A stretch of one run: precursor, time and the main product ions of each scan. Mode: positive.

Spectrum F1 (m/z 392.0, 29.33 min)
(112.7, 3.0)
(149.0, 100.0)
(166.7, 43.5)
(259.8, 3.1)
(260.5, 14.7)
(278.8, 52.5)
(279.7, 2.6)

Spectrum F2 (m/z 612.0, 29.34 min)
(238.6, 12.1)
(267.0, 9.0)
(268.0, 6.1)
(268.9, 13.6)
(270.7, 7.6)
(284.7, 26.4)
(285.8, 22.4)
(286.7, 21.7)
(298.5, 18.4)
(300.1, 12.8)
(300.7, 6.6)
(354.8, 77.3)
(355.9, 76.0)
(356.9, 100.0)
(371.9, 6.3)
(372.8, 8.0)
(402.8, 7.5)
(416.8, 10.2)

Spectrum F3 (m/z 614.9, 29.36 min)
(259.7, 13.6)
(298.5, 7.8)
(306.8, 10.0)
(344.8, 11.2)
(357.0, 23.3)
(359.0, 9.1)
(388.7, 13.8)
(419.7, 12.4)
(436.6, 8.5)
(456.2, 20.8)
(456.9, 10.1)
(457.7, 8.6)
(499.9, 10.9)
(569.0, 100.0)
(570.0, 14.4)
(576.1, 8.7)
(577.2, 9.3)
(611.0, 9.6)

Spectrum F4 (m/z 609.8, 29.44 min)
(238.5, 3.6)
(267.0, 8.8)
(269.0, 3.9)
(284.7, 30.0)
(298.5, 10.3)
(354.8, 100.0)
(370.7, 2.8)
(372.4, 2.4)
(386.4, 3.1)
(414.9, 2.5)
(488.7, 3.9)
(610.2, 2.1)

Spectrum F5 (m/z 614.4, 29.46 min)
(259.6, 31.3)
(278.6, 18.2)
(300.7, 21.7)
(306.4, 37.2)
(343.8, 21.7)
(374.7, 23.4)
(457.0, 28.1)
(462.8, 34.7)
(463.9, 37.6)
(479.8, 27.1)
(481.7, 19.0)
(498.8, 35.0)
(499.7, 21.2)
(500.8, 22.2)
(566.8, 32.3)
(569.0, 100.0)
(575.2, 85.0)
(576.0, 44.3)

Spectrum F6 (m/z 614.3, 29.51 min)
(266.3, 11.4)
(299.7, 20.1)
(306.0, 23.3)
(356.9, 29.8)
(359.0, 16.3)
(362.5, 17.2)
(386.8, 32.2)
(417.1, 16.8)
(456.9, 30.3)
(463.0, 56.8)
(463.9, 23.5)
(499.7, 12.6)
(523.8, 12.5)
(569.1, 100.0)
(575.1, 31.2)
(576.1, 20.7)
(590.1, 12.0)
(591.8, 11.6)

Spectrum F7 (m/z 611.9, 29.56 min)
(238.2, 4.9)
(239.7, 5.4)
(250.9, 4.6)
(266.9, 7.1)
(267.9, 13.5)
(268.9, 10.0)
(284.7, 35.8)
(285.7, 24.4)
(286.7, 7.7)
(298.5, 9.1)
(299.5, 6.8)
(354.8, 64.2)
(355.9, 100.0)
(356.8, 26.8)
(370.5, 6.0)
(372.7, 8.6)
(415.9, 3.9)
(577.9, 7.1)

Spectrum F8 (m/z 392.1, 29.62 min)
(112.6, 3.8)
(149.0, 100.0)
(150.1, 2.7)
(166.7, 54.0)
(167.8, 2.3)
(259.9, 5.1)
(260.5, 20.2)
(278.7, 79.1)
(279.7, 5.9)

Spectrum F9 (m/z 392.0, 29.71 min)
(112.7, 2.2)
(149.0, 100.0)
(166.7, 47.8)
(260.4, 15.8)
(278.7, 64.5)

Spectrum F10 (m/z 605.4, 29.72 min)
(231.4, 4.0)
(306.3, 5.1)
(334.4, 3.6)
(362.5, 15.4)
(365.6, 4.0)
(370.5, 4.6)
(388.0, 4.5)
(410.1, 8.9)
(417.4, 9.6)
(418.5, 15.9)
(425.8, 10.7)
(426.4, 4.8)
(447.4, 9.3)
(482.8, 10.3)
(493.3, 34.4)
(549.4, 37.2)
(595.1, 100.0)
(596.2, 16.4)

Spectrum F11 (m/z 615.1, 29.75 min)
(193.3, 8.6)
(286.8, 8.7)
(319.8, 6.6)
(362.9, 6.3)
(371.3, 10.2)
(386.2, 6.5)
(388.7, 13.5)
(389.6, 10.0)
(418.2, 7.2)
(456.8, 24.2)
(499.8, 14.5)
(500.8, 9.9)
(502.0, 15.0)
(569.1, 100.0)
(569.9, 11.3)
(575.2, 7.5)
(576.9, 20.5)
(615.1, 7.1)

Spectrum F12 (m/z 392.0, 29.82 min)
(112.6, 2.6)
(149.0, 100.0)
(149.9, 5.2)
(166.8, 67.4)
(167.8, 2.1)
(260.5, 20.9)
(278.7, 80.4)

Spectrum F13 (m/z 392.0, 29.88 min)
(112.7, 5.3)
(149.0, 100.0)
(149.9, 3.2)
(166.8, 56.6)
(167.8, 3.1)
(259.1, 3.4)
(260.5, 14.4)
(277.7, 3.5)
(278.8, 75.7)
(279.9, 2.3)

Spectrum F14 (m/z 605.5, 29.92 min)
(353.9, 3.8)
(362.4, 10.7)
(369.7, 11.5)
(372.0, 3.7)
(387.8, 6.6)
(410.2, 14.6)
(417.1, 5.7)
(418.4, 15.7)
(426.1, 6.0)
(437.0, 4.4)
(483.0, 22.3)
(493.1, 37.5)
(493.7, 15.1)
(549.2, 64.7)
(550.0, 4.7)
(576.6, 4.1)
(595.1, 100.0)
(596.1, 33.9)

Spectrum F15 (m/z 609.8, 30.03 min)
(205.1, 2.2)
(237.9, 2.1)
(238.6, 2.2)
(251.0, 2.2)
(266.9, 16.3)
(268.9, 14.4)
(282.6, 3.9)
(284.7, 49.9)
(298.6, 21.1)
(344.4, 2.1)
(354.9, 100.0)
(370.7, 4.7)
(372.4, 2.3)
(386.6, 7.7)
(418.3, 4.4)
(488.7, 3.5)

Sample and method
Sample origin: Pseudomonas aeruginosa
Mass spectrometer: LCQ Advantage
Preparation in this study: Culture extracts fractionated into seven fractions (A-G), each run in triplicate; LC-MS/MS on an LCQ Advantage ion trap.
Strain: PA14
Treatment: untreated
Title: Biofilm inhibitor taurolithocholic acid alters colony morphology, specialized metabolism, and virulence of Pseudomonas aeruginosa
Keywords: Bile acids, biofilms, taurolithocholic acid
